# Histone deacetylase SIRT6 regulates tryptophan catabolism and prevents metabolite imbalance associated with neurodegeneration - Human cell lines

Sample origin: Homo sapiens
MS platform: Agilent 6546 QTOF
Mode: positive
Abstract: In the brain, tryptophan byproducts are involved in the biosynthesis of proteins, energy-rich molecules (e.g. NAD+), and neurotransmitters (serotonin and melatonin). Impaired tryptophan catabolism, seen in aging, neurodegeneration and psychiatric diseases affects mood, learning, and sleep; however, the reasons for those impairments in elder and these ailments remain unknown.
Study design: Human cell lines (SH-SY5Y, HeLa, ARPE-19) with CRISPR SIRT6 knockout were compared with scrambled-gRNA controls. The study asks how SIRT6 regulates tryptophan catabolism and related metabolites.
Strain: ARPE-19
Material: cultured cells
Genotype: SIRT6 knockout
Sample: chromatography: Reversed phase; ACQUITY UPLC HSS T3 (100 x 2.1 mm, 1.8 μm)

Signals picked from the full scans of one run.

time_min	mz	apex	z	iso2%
18.10	745.249	2.1e4	-	-
18.10	941.974	1.7e4	2	-
18.10	868.950	1.7e4	1	-
18.12	890.654	4.1e4	1	-
18.12	966.979	3.2e4	2	-
18.12	348.069	3.1e4	-	-
18.12	152.477	2.7e4	2	-
18.12	704.356	1.9e4	3	-
18.12	644.989	1.6e4	3	-
18.14	788.461	1.3e5	-	-
18.14	613.664	3.8e4	-	-
18.14	930.481	3.8e4	2	-
18.14	799.445	1.9e4	-	-
18.14	116.524	1.6e4	-	-
18.16	292.102	6.8e4	1	-
18.16	918.685	2.1e4	1	-
18.16	532.293	1.8e4	3	-
18.16	274.092	1.8e4	-	-
18.16	775.450	1.6e4	2	-
18.18	919.491	1.1e5	2	-
18.18	920.996	3.1e4	-	-
18.18	933.507	2.5e4	2	-
18.18	869.453	1.9e4	-	-
18.20	454.154	3.1e4	-	-
18.20	816.717	2.7e4	3	-
18.20	941.473	1.9e4	-	-
18.22	695.339	1.9e4	-	-
18.24	613.330	3.8e4	-	-
18.24	613.999	2.5e4	-	-
18.24	763.035	2.5e4	3	-
18.24	907.388	1.9e4	3	-
18.28	916.732	5.2e4	-	-
18.28	60.050	1.9e4	-	-
18.30	875.395	2.6e4	1	-
18.30	695.007	2.1e4	-	-
18.33	165.982	2.3e4	-	-
18.33	688.052	1.7e4	-	-
18.37	916.398	4.0e4	1	-
18.39	917.067	3.9e4	1	-
18.39	875.730	3.1e4	3	-
